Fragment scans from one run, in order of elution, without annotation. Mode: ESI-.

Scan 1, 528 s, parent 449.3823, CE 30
mass=281.3536, height=6
mass=281.2490, height=100
mass=167.0112, height=5

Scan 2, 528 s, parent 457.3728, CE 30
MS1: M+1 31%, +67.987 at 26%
mass=457.3732, height=39
mass=386.0805, height=4
mass=385.3160, height=100
mass=313.2574, height=9

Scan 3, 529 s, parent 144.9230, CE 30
mass=100.9340, height=100

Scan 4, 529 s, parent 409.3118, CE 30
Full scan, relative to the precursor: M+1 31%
mass=409.3122, height=100

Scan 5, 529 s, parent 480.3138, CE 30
mass=480.3089, height=100
mass=178.3675, height=14
mass=152.9957, height=54

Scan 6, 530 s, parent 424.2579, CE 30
mass=256.2376, height=100

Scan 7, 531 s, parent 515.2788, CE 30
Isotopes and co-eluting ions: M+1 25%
mass=347.2604, height=100
mass=347.1899, height=4
mass=279.2348, height=10
mass=185.0233, height=4
mass=135.0440, height=2

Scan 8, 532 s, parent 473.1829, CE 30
mass=457.2528, height=81
mass=205.1604, height=100

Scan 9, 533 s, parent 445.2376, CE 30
mass=277.2172, height=100

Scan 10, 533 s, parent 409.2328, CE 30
mass=409.2297, height=48
mass=393.2783, height=10
mass=353.2460, height=9
mass=335.2375, height=100

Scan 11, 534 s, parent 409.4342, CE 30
mass=409.4379, height=17
mass=394.2881, height=8
mass=393.2812, height=13
mass=353.2493, height=14
mass=335.2390, height=100

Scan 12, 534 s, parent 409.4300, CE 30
mass=409.4242, height=42
mass=393.2798, height=12
mass=353.2473, height=14
mass=352.2458, height=8
mass=335.2383, height=100

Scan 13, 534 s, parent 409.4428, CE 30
mass=409.4440, height=57
mass=353.2488, height=11
mass=335.2382, height=100

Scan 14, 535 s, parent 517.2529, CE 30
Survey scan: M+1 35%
mass=349.2679, height=12
mass=281.2491, height=100
mass=167.0126, height=21

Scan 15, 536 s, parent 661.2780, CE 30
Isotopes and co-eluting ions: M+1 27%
mass=661.2740, height=26
mass=433.2383, height=37
mass=255.2336, height=16
mass=171.0060, height=73
mass=152.9946, height=100

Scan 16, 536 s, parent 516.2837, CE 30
mass=348.2638, height=100
mass=347.2595, height=20

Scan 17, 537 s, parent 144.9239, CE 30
mass=100.9319, height=100

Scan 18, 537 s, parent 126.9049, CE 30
mass=126.9054, height=100

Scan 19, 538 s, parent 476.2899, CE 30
mass=308.2682, height=100
mass=307.2657, height=12
mass=289.9708, height=4
mass=106.2864, height=6

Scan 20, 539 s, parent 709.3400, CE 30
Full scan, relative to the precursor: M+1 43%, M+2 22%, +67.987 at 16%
mass=517.2938, height=39
mass=349.2737, height=100
mass=347.2574, height=51
mass=193.0516, height=86
mass=192.0418, height=48

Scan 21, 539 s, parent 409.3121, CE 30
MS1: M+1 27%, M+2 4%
mass=409.3117, height=100
mass=335.2391, height=6

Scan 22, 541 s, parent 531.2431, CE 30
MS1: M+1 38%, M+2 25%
mass=531.2442, height=100
mass=398.3916, height=9

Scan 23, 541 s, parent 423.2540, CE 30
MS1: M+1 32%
mass=255.2330, height=100

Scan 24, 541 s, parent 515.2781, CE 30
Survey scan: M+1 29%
mass=347.2594, height=100
mass=279.2340, height=4
mass=191.0579, height=5
mass=173.0442, height=2

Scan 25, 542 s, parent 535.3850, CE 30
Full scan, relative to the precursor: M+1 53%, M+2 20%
mass=489.3806, height=100

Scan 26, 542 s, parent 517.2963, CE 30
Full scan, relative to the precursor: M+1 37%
mass=349.2747, height=100
mass=281.2469, height=38
mass=172.3258, height=12

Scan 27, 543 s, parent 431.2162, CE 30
mass=389.3074, height=5
mass=267.2692, height=2
mass=161.0235, height=14
mass=135.0457, height=5
mass=117.0341, height=100

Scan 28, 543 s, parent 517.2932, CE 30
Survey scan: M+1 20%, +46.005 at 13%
mass=349.2733, height=100
mass=281.2482, height=39

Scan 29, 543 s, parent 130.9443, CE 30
mass=100.9343, height=100

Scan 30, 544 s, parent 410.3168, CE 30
mass=410.3161, height=100

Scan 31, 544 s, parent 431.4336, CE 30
mass=389.3045, height=6
mass=161.0237, height=16
mass=135.0448, height=3
mass=117.0342, height=100

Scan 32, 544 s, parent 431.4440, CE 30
mass=389.3059, height=5
mass=161.0237, height=15
mass=135.0446, height=4
mass=117.0340, height=100

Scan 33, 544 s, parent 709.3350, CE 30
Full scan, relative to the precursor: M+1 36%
mass=517.2950, height=53
mass=515.2787, height=39
mass=349.2769, height=87
mass=347.2549, height=30
mass=193.0496, height=100

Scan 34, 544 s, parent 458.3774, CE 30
mass=458.3744, height=56
mass=386.3185, height=100
mass=385.3105, height=19

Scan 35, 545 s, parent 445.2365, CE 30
mass=347.9669, height=20
mass=277.2173, height=100

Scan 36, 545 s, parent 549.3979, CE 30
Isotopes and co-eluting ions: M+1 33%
mass=250.0280, height=100

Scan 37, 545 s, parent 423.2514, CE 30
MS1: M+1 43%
mass=255.2334, height=100

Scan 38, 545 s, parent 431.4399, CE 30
mass=389.3097, height=3
mass=161.0241, height=11
mass=117.0342, height=100

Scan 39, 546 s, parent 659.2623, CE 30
mass=296.7036, height=50
mass=171.0055, height=100
mass=152.9969, height=86

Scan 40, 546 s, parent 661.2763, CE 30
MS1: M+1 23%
mass=661.2789, height=31
mass=433.2374, height=31
mass=255.2326, height=22
mass=171.0064, height=100
mass=152.9952, height=68

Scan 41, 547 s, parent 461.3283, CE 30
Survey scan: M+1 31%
mass=461.3311, height=65
mass=446.3048, height=100
mass=211.0699, height=20

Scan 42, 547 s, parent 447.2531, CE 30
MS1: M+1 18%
mass=279.2325, height=100

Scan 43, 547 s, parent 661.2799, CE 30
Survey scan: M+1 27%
mass=661.2736, height=31
mass=433.2370, height=33
mass=255.2302, height=11
mass=171.0066, height=60
mass=152.9958, height=100

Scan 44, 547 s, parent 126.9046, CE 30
mass=126.9044, height=100

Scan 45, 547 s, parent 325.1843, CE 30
mass=325.1828, height=100
mass=183.0134, height=71

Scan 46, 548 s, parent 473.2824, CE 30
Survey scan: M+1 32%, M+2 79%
mass=473.2838, height=100
mass=205.1615, height=2

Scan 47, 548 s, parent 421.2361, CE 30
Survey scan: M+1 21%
mass=185.0227, height=100

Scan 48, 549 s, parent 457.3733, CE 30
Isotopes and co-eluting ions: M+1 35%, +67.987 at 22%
mass=457.3696, height=26
mass=385.3142, height=100
mass=367.3008, height=11
mass=313.2561, height=18
mass=117.0323, height=3

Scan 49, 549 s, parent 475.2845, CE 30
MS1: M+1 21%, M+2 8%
mass=307.2647, height=100

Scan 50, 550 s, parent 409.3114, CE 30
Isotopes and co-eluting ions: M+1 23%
mass=409.4405, height=3
mass=409.3124, height=100

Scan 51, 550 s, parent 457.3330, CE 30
mass=457.3336, height=39
mass=415.3247, height=5
mass=385.3161, height=100
mass=367.3017, height=10
mass=313.2582, height=6
mass=161.0241, height=12
mass=117.0343, height=18

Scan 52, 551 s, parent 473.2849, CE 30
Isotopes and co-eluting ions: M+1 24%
mass=473.2836, height=100
mass=232.9583, height=2

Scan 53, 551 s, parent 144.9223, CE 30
mass=100.9324, height=100

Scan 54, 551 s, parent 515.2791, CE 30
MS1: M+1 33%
mass=347.2604, height=100
mass=279.2343, height=10
mass=179.0350, height=9
mass=173.0458, height=7

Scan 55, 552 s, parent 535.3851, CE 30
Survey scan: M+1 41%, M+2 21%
mass=489.3833, height=100

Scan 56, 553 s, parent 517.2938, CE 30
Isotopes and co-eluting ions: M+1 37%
mass=349.2766, height=100

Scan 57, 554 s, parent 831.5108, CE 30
mass=831.5037, height=100

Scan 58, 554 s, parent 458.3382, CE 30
mass=458.3360, height=65
mass=386.3166, height=100
mass=117.0342, height=30

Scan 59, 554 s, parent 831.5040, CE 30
mass=831.5040, height=100

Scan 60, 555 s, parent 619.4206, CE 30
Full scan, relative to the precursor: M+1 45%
mass=506.6340, height=100

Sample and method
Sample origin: Ipomoea batatas
MS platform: Shimadzu LCMS-9030
Preparation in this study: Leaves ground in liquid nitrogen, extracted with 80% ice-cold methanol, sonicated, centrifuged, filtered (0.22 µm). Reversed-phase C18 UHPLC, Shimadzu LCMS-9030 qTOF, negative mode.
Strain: Jane
Material: leaves
Method: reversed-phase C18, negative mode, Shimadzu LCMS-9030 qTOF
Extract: 80% methanol
Sample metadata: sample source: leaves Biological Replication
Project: Metabolomic profiles of sweet potato (Ipomoea batatas) cultivars: Insights into biochemical differences
Accession: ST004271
